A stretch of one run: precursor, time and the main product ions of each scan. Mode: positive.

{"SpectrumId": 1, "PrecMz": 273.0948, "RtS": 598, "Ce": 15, "mass_to_charge": [187.142, 107.078, 117.057, 234.126, 162.103, 118.067, 157.091, 160.078, 144.104, 173.103, 180.082, 232.155, 263.003, 201.206, 147.090, 202.090, 225.050, 212.009], "abundance": [1000, 979, 854, 854, 771, 667, 667, 646, 625, 625, 603, 584, 563, 521, 500, 500, 417, 375]}

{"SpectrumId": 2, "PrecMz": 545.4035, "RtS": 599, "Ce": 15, "mass_to_charge": [545.407, 408.388, 343.052, 218.841, 286.834, 444.295, 469.467, 394.041, 321.828, 434.145, 504.230, 185.894, 526.502, 154.969, 278.946, 444.212, 461.964, 513.342], "abundance": [1000, 434, 330, 321, 303, 303, 286, 277, 269, 252, 252, 234, 234, 225, 225, 225, 225, 225]}

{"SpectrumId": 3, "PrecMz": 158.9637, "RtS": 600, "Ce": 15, "mass_to_charge": [147.077, 105.046, 132.059, 115.054, 135.090, 103.054, 104.052, 122.070, 121.076, 143.075], "abundance": [1000, 604, 558, 455, 426, 410, 410, 410, 361, 262]}

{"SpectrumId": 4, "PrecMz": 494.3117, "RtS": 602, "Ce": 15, "mass_to_charge": [494.311, 467.089, 213.906, 259.860, 491.764, 153.815, 273.162, 384.358, 371.119, 122.159, 218.936, 439.418, 453.528, 223.898, 411.098, 188.047, 224.034, 411.379], "abundance": [1000, 55, 45, 44, 43, 43, 39, 39, 38, 36, 34, 33, 33, 32, 32, 32, 31, 31]}

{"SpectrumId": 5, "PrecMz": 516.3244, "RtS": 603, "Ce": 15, "mass_to_charge": [288.828, 119.085, 424.186, 383.189, 289.292, 161.094, 104.992, 371.294, 395.831, 385.967, 338.867, 498.319, 307.029, 418.894, 195.123, 312.819, 475.209, 281.000], "abundance": [1000, 848, 826, 761, 695, 630, 565, 544, 544, 500, 478, 478, 435, 435, 413, 391, 391, 348]}

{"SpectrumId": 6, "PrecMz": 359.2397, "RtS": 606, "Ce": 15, "mass_to_charge": [359.239, 270.003, 298.173, 208.194, 230.280, 297.879, 314.205, 318.204, 119.088, 224.029, 237.266, 340.910, 173.082, 205.009, 231.280, 122.083, 264.150, 224.993], "abundance": [1000, 137, 64, 60, 60, 44, 44, 42, 38, 38, 37, 37, 35, 35, 35, 31, 31, 29]}

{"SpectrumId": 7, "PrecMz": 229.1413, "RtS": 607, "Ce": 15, "mass_to_charge": [105.047, 148.088, 140.051, 136.061, 165.072, 187.103, 173.105, 160.114, 212.141, 229.144, 148.164, 150.037, 174.103, 134.945, 109.003, 144.082, 173.088, 214.108], "abundance": [1000, 1000, 854, 829, 805, 805, 683, 682, 659, 610, 608, 585, 512, 488, 463, 463, 463, 463]}

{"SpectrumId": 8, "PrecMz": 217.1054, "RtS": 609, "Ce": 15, "mass_to_charge": [140.066, 175.093, 208.244, 178.033, 205.975, 101.907, 155.833, 106.067, 184.042, 110.125, 142.040, 160.901, 202.170, 217.105, 134.073, 123.063, 157.828, 177.117], "abundance": [1000, 957, 957, 935, 870, 826, 761, 630, 605, 565, 565, 565, 565, 565, 562, 543, 543, 543]}

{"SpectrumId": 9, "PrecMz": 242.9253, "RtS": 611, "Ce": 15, "mass_to_charge": [157.976, 185.114, 148.086, 172.101, 190.134, 144.059, 138.128, 190.116, 123.076, 179.059, 146.070, 188.082, 214.142], "abundance": [1000, 1000, 933, 689, 533, 511, 489, 489, 422, 400, 355, 355, 333]}

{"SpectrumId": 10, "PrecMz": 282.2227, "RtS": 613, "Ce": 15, "mass_to_charge": [282.220, 106.066, 134.098, 185.023, 239.155, 134.094, 232.111, 196.116, 135.102, 120.077, 118.067, 108.076, 162.106, 202.853, 244.847, 169.087, 201.140, 146.096], "abundance": [1000, 686, 621, 369, 360, 355, 252, 243, 234, 225, 216, 189, 189, 180, 180, 171, 171, 162]}

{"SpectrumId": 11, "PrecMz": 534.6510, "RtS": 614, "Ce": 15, "mass_to_charge": [514.653, 147.066, 221.843, 178.078, 481.946, 337.071, 156.019, 220.081, 450.671, 147.894, 280.342, 462.499, 471.325, 161.167, 297.820, 301.949, 312.880, 380.821], "abundance": [1000, 680, 547, 414, 414, 398, 391, 375, 359, 352, 352, 352, 344, 320, 320, 320, 305, 305]}

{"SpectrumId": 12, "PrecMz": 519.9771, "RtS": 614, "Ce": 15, "mass_to_charge": [499.979, 112.897, 500.301, 458.973, 301.031, 357.284, 427.514, 317.070, 463.171, 408.321, 486.982, 477.790, 272.288, 445.170, 389.808, 474.255, 184.867, 350.140], "abundance": [1000, 856, 738, 500, 464, 405, 381, 357, 357, 310, 310, 298, 274, 274, 262, 262, 238, 238]}

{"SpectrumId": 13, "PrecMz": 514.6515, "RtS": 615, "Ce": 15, "mass_to_charge": [242.926, 411.998, 452.942, 496.603, 331.319, 200.927, 263.872, 207.014, 295.140, 425.378, 186.887, 281.060, 200.861, 462.299, 382.058, 464.223, 332.363, 229.080], "abundance": [1000, 923, 865, 730, 712, 635, 615, 577, 519, 500, 442, 423, 404, 384, 346, 346, 327, 308]}

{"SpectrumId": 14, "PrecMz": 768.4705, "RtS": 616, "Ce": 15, "mass_to_charge": [768.471, 353.341, 702.922, 702.423, 694.434, 256.940, 682.784, 346.785, 726.952, 768.460, 101.877, 615.368, 680.416, 404.245, 513.934, 593.344, 531.142, 628.605], "abundance": [1000, 700, 604, 579, 555, 507, 495, 447, 447, 398, 398, 398, 398, 386, 362, 362, 350, 350]}

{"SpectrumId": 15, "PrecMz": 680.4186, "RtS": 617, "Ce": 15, "mass_to_charge": [680.418, 650.424, 560.749, 650.409, 211.187, 651.429, 216.837, 430.399, 541.033, 572.270, 213.124, 409.703, 470.203, 548.482, 301.238, 353.127, 651.792, 409.425], "abundance": [1000, 21, 17, 17, 13, 12, 11, 11, 11, 11, 11, 10, 10, 10, 10, 10, 10, 9]}

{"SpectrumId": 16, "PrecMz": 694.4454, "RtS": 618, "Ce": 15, "mass_to_charge": [694.445, 659.409, 276.280, 633.082, 328.852, 331.215, 629.914, 660.486, 575.214, 542.788, 660.602, 226.953, 474.809, 629.404, 651.920, 672.759, 517.776, 550.390], "abundance": [1000, 51, 37, 36, 33, 30, 30, 27, 24, 23, 23, 21, 21, 21, 20, 20, 18, 18]}

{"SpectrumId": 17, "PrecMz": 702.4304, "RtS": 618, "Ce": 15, "mass_to_charge": [702.437, 226.954, 672.435, 636.893, 287.005, 530.788, 239.904, 565.241, 570.054, 642.281, 672.929, 620.615, 481.266, 640.929, 480.670, 236.972, 458.378, 445.257], "abundance": [1000, 179, 162, 153, 147, 138, 120, 120, 120, 120, 114, 103, 97, 97, 94, 82, 82, 79]}

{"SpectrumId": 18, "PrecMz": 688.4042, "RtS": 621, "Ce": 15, "mass_to_charge": [628.419, 575.687, 611.388, 535.379, 364.785, 435.323, 670.289, 274.206, 622.358, 288.924, 615.374, 241.102, 621.273, 268.844, 630.358, 454.686, 592.879, 623.371], "abundance": [1000, 975, 850, 825, 775, 775, 775, 725, 725, 675, 675, 650, 650, 600, 600, 525, 525, 525]}

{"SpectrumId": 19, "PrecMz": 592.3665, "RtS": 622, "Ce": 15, "mass_to_charge": [592.358, 592.370, 480.744, 424.697, 562.366, 321.667, 342.809, 353.283, 195.921, 271.902, 286.757, 404.346, 543.577, 236.105, 501.833, 543.767, 461.183, 104.856], "abundance": [1000, 925, 117, 114, 105, 85, 83, 69, 65, 62, 59, 58, 58, 54, 54, 53, 52, 51]}

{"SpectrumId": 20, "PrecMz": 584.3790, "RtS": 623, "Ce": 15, "mass_to_charge": [584.379, 581.295, 392.180, 491.218, 217.037, 170.945, 439.710, 476.533, 162.998, 199.097, 195.252, 504.716, 415.849, 267.091, 318.370, 455.543, 525.443, 515.530], "abundance": [1000, 35, 32, 30, 25, 24, 24, 23, 22, 21, 20, 20, 20, 19, 19, 19, 19, 18]}

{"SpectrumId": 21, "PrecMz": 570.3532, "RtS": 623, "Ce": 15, "mass_to_charge": [570.359, 570.347, 540.350, 540.854, 541.340, 345.185, 274.044, 283.981, 517.465, 343.006, 567.201, 461.521, 506.330, 512.256, 421.447, 196.935, 232.894, 502.224], "abundance": [1000, 729, 393, 176, 126, 89, 87, 76, 74, 72, 59, 57, 57, 57, 54, 52, 46, 41]}

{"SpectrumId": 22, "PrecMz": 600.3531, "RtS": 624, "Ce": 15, "mass_to_charge": [600.354, 226.953, 465.869, 359.358, 562.364, 241.138, 329.201, 313.390, 423.082, 442.288, 433.871, 108.950, 369.427, 460.763, 161.844, 200.861, 291.074, 426.760], "abundance": [1000, 892, 738, 708, 615, 569, 523, 461, 400, 369, 308, 292, 261, 261, 231, 231, 231, 231]}

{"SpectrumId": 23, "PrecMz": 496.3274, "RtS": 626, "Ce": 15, "mass_to_charge": [496.327, 158.966, 442.290, 400.024, 395.037, 263.254, 139.098, 242.177, 194.141, 381.659, 424.850, 449.241, 173.073, 213.108, 154.920, 293.169, 186.913, 344.987], "abundance": [1000, 35, 34, 25, 23, 23, 22, 22, 22, 22, 22, 22, 21, 21, 21, 21, 20, 20]}

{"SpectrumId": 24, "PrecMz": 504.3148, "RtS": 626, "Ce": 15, "mass_to_charge": [472.284, 339.272, 435.064, 504.314, 414.818, 487.343, 440.081, 461.353, 404.064, 300.894, 144.878, 163.970, 106.952, 463.322, 385.975, 417.896, 457.273, 482.239], "abundance": [1000, 548, 527, 398, 387, 376, 333, 323, 301, 290, 280, 280, 267, 258, 247, 247, 247, 247]}

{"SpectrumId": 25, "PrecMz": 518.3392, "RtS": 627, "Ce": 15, "mass_to_charge": [518.336, 316.767, 504.325, 106.950, 403.927, 484.788, 417.888, 474.314, 136.945, 395.407, 162.014, 471.472, 392.221, 426.894, 287.744, 444.829, 451.296, 202.890], "abundance": [1000, 517, 517, 416, 360, 360, 326, 326, 315, 303, 292, 281, 270, 259, 236, 236, 236, 225]}

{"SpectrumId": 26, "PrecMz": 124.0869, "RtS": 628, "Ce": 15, "mass_to_charge": [107.061, 124.085], "abundance": [1000, 1000]}

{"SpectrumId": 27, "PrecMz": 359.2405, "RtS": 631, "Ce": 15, "mass_to_charge": [359.241, 205.062, 241.185, 315.972, 249.046, 208.953, 238.140, 346.283, 183.118, 315.836, 344.027], "abundance": [1000, 55, 52, 46, 36, 31, 31, 31, 26, 24, 24]}

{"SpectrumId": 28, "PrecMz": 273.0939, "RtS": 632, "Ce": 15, "mass_to_charge": [218.773, 233.138, 215.119, 196.113, 150.106, 187.122, 176.121, 259.157, 256.169, 130.075, 122.085, 133.073, 186.100, 187.099, 202.072, 258.099, 134.024, 273.097], "abundance": [1000, 831, 806, 778, 722, 722, 695, 639, 556, 555, 528, 528, 528, 528, 528, 528, 500, 445]}

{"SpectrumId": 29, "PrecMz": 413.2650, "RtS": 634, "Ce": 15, "mass_to_charge": [413.259, 301.143, 404.739, 356.228, 203.888, 134.990, 298.290, 413.271, 241.007, 269.086, 332.066, 332.373, 274.776, 105.125, 222.152, 175.058, 288.788, 302.140], "abundance": [1000, 254, 248, 230, 221, 212, 212, 208, 175, 170, 170, 170, 166, 161, 161, 156, 156, 156]}

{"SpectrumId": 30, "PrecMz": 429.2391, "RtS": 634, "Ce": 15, "mass_to_charge": [311.294, 291.365, 283.049, 226.947, 106.113, 312.295, 424.143, 168.945, 410.855, 240.825, 123.094, 158.029, 255.927, 343.900, 115.002, 158.965, 179.229, 197.058], "abundance": [1000, 506, 457, 432, 346, 346, 321, 309, 284, 247, 235, 222, 222, 210, 198, 198, 198, 198]}

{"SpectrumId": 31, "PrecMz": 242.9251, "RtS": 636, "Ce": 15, "mass_to_charge": [168.105, 197.009, 158.017, 131.062, 203.092, 122.891, 136.113, 149.109, 161.095, 163.098, 144.077, 185.102, 188.060, 131.001, 142.839, 169.073, 201.180], "abundance": [1000, 812, 792, 750, 708, 667, 562, 562, 521, 521, 496, 479, 438, 396, 333, 312, 312]}

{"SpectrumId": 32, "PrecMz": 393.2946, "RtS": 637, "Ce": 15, "mass_to_charge": [167.185, 378.029, 210.901, 297.364, 325.299, 323.188, 141.917, 231.918, 251.234, 322.247, 327.890, 125.916, 359.908, 242.769, 378.673, 185.224, 329.099, 358.250], "abundance": [1000, 667, 653, 613, 600, 547, 520, 506, 493, 467, 467, 453, 453, 440, 440, 427, 427, 427]}

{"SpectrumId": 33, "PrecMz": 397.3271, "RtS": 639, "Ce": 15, "mass_to_charge": [278.174, 202.890, 205.006, 301.294, 397.329, 162.134, 172.994, 120.081, 350.242, 312.083, 248.201, 283.265, 112.891], "abundance": [1000, 909, 795, 795, 682, 545, 545, 477, 477, 432, 386, 386, 341]}

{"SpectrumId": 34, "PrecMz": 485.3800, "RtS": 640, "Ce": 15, "mass_to_charge": [168.980, 485.380, 214.080, 214.844, 114.985, 386.360, 398.347, 218.961, 345.170, 303.096, 350.877, 212.844, 258.165, 267.094, 144.929, 158.964, 216.838, 233.139], "abundance": [1000, 518, 302, 302, 291, 279, 267, 256, 256, 244, 244, 221, 221, 186, 174, 174, 174, 174]}

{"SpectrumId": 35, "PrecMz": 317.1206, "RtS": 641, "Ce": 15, "mass_to_charge": [301.233, 246.135, 317.116, 165.126, 148.075, 200.142, 190.086], "abundance": [1000, 833, 810, 690, 548, 357, 333]}

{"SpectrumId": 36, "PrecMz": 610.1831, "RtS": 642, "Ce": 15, "mass_to_charge": [266.998, 355.070, 221.085, 281.050, 356.071, 147.067, 400.990, 267.005, 268.003, 357.065, 401.985, 250.967, 265.017, 265.023, 282.057, 251.970, 271.981, 282.050], "abundance": [1000, 865, 641, 505, 401, 318, 270, 247, 226, 150, 142, 119, 96, 91, 91, 89, 88, 87]}

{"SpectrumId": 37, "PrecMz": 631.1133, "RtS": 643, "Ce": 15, "mass_to_charge": [631.116, 512.438, 142.957, 122.924, 378.035, 193.044, 510.593, 150.967, 484.146, 158.966, 424.393, 311.290, 360.147, 479.535, 216.832, 420.285, 504.999, 607.446], "abundance": [1000, 107, 93, 85, 85, 75, 69, 67, 59, 58, 57, 51, 49, 45, 43, 43, 43, 43]}

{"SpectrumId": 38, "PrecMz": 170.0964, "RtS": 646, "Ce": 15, "mass_to_charge": [170.094, 154.069, 146.083, 111.091, 153.063, 158.097, 130.066, 151.052, 164.822], "abundance": [1000, 381, 230, 203, 186, 177, 159, 150, 124]}

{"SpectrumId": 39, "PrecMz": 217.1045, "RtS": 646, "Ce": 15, "mass_to_charge": [217.106, 136.021, 174.104, 152.020, 177.045, 162.092, 167.075, 174.100, 119.086, 187.088, 160.088, 133.049, 161.082, 189.115, 142.066, 143.073], "abundance": [1000, 283, 265, 227, 218, 194, 170, 155, 154, 154, 146, 138, 129, 129, 113, 113]}

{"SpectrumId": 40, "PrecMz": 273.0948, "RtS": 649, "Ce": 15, "mass_to_charge": [129.072, 273.093, 172.109, 162.091, 136.085, 143.062, 188.078, 241.114, 190.066, 254.254, 148.087, 160.974, 164.106, 181.067, 234.196, 135.101], "abundance": [1000, 915, 724, 638, 574, 553, 553, 511, 490, 447, 362, 362, 362, 319, 319, 298]}

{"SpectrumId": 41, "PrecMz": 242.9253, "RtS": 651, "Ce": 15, "mass_to_charge": [229.097, 119.063, 124.120, 198.130, 144.009, 147.088, 124.088, 195.767, 148.095, 212.088, 227.105, 162.103, 173.109, 203.133, 226.117, 157.045, 163.096, 132.078], "abundance": [1000, 968, 903, 839, 742, 709, 668, 645, 613, 613, 613, 581, 581, 581, 581, 516, 516, 484]}

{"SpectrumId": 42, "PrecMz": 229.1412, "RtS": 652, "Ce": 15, "mass_to_charge": [131.061, 107.061, 229.140, 174.129, 176.097, 120.062, 106.063, 186.102, 135.092, 175.124, 161.103, 145.086, 219.940, 125.090, 188.111, 122.936, 126.065, 132.072], "abundance": [1000, 978, 844, 800, 800, 778, 733, 689, 645, 645, 440, 422, 422, 355, 355, 333, 333, 333]}

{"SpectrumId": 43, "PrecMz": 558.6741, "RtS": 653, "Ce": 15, "mass_to_charge": [448.524, 121.106, 459.651, 122.925, 182.017, 364.833, 273.147, 195.943, 340.761, 446.420, 293.237, 392.349, 520.041, 556.074, 216.105, 307.722, 205.018, 367.273], "abundance": [1000, 987, 920, 854, 840, 800, 720, 707, 653, 640, 600, 586, 560, 560, 520, 520, 507, 507]}

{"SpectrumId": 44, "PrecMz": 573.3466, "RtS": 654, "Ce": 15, "mass_to_charge": [453.102, 140.883, 384.734, 356.136, 551.896, 553.672, 356.206, 536.613, 212.839, 505.869, 556.978, 453.057, 327.922, 298.771, 196.864, 432.684, 433.181, 489.189], "abundance": [1000, 717, 700, 583, 483, 467, 450, 433, 417, 417, 400, 383, 367, 350, 333, 333, 333, 333]}

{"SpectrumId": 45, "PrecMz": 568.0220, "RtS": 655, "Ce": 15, "mass_to_charge": [156.076, 478.899, 310.837, 158.966, 457.218, 179.133, 229.985, 313.129, 133.088, 271.726, 434.220, 389.296, 226.955, 316.796, 327.230, 544.340, 415.189, 529.625], "abundance": [1000, 848, 718, 631, 609, 587, 544, 544, 518, 500, 500, 478, 457, 457, 435, 435, 413, 413]}

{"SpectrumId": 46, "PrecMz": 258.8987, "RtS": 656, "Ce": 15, "mass_to_charge": [173.109, 215.127, 135.093, 201.074, 122.927, 124.102, 174.112, 160.087, 165.134, 130.067, 136.088, 162.104, 220.169, 231.081, 147.105, 219.183, 105.067, 161.095], "abundance": [1000, 816, 737, 684, 680, 658, 658, 631, 605, 579, 579, 553, 526, 500, 447, 447, 421, 421]}

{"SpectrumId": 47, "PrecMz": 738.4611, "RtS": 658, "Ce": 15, "mass_to_charge": [738.463, 694.980, 619.509, 719.041, 330.984, 204.051, 349.826, 384.669, 365.901, 135.145, 550.082, 195.209, 291.323, 693.846, 725.901, 179.800, 201.921, 383.242], "abundance": [1000, 31, 27, 23, 23, 22, 22, 22, 22, 21, 21, 20, 18, 18, 18, 18, 18, 18]}

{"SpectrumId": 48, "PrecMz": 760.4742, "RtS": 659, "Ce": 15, "mass_to_charge": [760.476, 730.475, 352.806, 526.768, 373.121, 560.740, 734.670, 614.091, 150.977, 743.393, 217.833, 325.970, 686.954, 354.987, 450.925, 407.159, 483.102, 239.288], "abundance": [1000, 153, 141, 119, 107, 104, 101, 98, 95, 95, 92, 92, 92, 86, 86, 80, 80, 77]}

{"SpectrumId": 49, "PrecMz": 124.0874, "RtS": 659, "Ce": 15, "mass_to_charge": [124.088, 110.083], "abundance": [1000, 254]}

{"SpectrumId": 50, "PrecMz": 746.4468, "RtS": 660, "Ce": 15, "mass_to_charge": [680.405, 112.899, 224.029, 664.932, 708.458, 206.020, 653.985, 553.004, 283.101, 200.862, 459.020, 256.809, 292.016, 329.995, 341.232, 508.886, 590.835, 703.927], "abundance": [1000, 667, 607, 476, 393, 298, 286, 274, 262, 238, 238, 214, 214, 214, 214, 202, 202, 202]}

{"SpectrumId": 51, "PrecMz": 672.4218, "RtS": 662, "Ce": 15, "mass_to_charge": [672.420, 642.414, 347.300, 312.160, 518.725, 352.173, 431.726, 443.994, 529.129, 265.148, 528.112, 197.087, 546.876, 305.028, 133.019, 288.302, 428.751, 245.115], "abundance": [1000, 47, 24, 21, 21, 19, 19, 18, 17, 16, 16, 16, 16, 16, 15, 15, 15, 14]}

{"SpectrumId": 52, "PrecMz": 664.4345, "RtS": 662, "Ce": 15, "mass_to_charge": [664.434, 629.386, 479.978, 629.399, 465.729, 578.267, 628.457, 630.399, 301.038, 588.989, 332.931, 587.680, 546.700, 620.915, 551.781, 571.666, 496.433, 498.480], "abundance": [1000, 17, 16, 13, 12, 12, 12, 11, 11, 11, 10, 9, 9, 9, 9, 8, 8, 8]}

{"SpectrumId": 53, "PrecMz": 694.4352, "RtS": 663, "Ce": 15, "mass_to_charge": [694.430, 664.432, 660.698, 662.341, 629.401, 651.412, 477.996, 652.413, 213.014, 150.978, 456.374, 220.010, 614.922, 103.083, 254.813, 635.287, 664.419, 687.565], "abundance": [1000, 556, 259, 221, 205, 205, 200, 183, 167, 156, 156, 151, 146, 135, 135, 135, 133, 129]}

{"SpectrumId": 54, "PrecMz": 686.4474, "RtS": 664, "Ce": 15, "mass_to_charge": [659.400, 620.417, 443.077, 302.922, 686.445, 248.871, 642.928, 650.905, 112.897, 335.249, 400.770, 149.017, 234.100, 415.031, 644.435, 397.045, 134.963, 530.824], "abundance": [1000, 590, 547, 504, 496, 419, 282, 282, 272, 256, 248, 239, 222, 222, 222, 188, 179, 171]}

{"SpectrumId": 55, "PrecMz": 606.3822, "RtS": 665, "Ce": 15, "mass_to_charge": [606.383, 253.865, 468.310, 569.494, 222.977, 390.172, 460.448, 480.033, 504.524, 571.096, 104.051, 596.650, 285.156, 470.183, 585.640, 128.968, 158.149, 226.272], "abundance": [1000, 51, 43, 33, 31, 31, 31, 28, 28, 28, 27, 26, 25, 25, 25, 24, 24, 24]}

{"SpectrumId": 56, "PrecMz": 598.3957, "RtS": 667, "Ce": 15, "mass_to_charge": [598.396, 558.625, 534.122, 555.378, 122.926, 563.403, 106.951, 525.393, 310.789, 256.067, 503.293, 220.143, 414.175, 200.954, 123.943, 344.131, 335.996, 510.733], "abundance": [1000, 66, 63, 62, 58, 57, 55, 52, 50, 44, 44, 40, 37, 36, 28, 26, 24, 24]}

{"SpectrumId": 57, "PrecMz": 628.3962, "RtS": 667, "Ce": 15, "mass_to_charge": [180.963, 495.100, 231.758, 286.949, 256.982, 294.818, 598.396, 122.921, 563.357, 158.962, 122.927, 170.847, 149.132, 242.931, 260.863, 500.309, 190.917, 343.071], "abundance": [1000, 750, 518, 518, 464, 411, 411, 393, 393, 357, 339, 322, 303, 286, 286, 286, 268, 268]}

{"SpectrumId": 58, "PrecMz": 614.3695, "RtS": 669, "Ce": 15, "mass_to_charge": [223.082, 330.056, 190.911, 100.915, 242.922, 160.904, 155.970, 211.859, 282.057, 158.966, 243.943, 259.899, 284.271, 122.923, 260.896, 328.965, 578.792], "abundance": [1000, 941, 912, 824, 824, 698, 676, 676, 588, 583, 559, 529, 471, 441, 441, 441, 412]}

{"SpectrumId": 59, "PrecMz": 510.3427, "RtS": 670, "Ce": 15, "mass_to_charge": [510.342, 307.981, 126.060, 483.173, 314.802, 474.991, 191.974, 223.273, 388.995, 398.802, 357.143, 122.926, 395.060, 441.360, 229.900, 359.158, 409.823, 433.148], "abundance": [1000, 51, 30, 28, 27, 27, 26, 24, 24, 24, 22, 20, 19, 19, 18, 18, 18, 18]}

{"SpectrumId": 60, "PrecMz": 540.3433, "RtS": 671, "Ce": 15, "mass_to_charge": [366.046, 366.238, 295.853, 200.860, 248.984, 519.309, 344.870, 491.701, 476.420, 471.249, 128.063, 510.333, 188.141, 406.124, 479.210, 460.836, 298.058, 453.658], "abundance": [1000, 803, 705, 639, 574, 541, 492, 475, 459, 426, 394, 394, 391, 361, 361, 344, 328, 328]}

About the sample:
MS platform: Waters SYNAPT G2-S
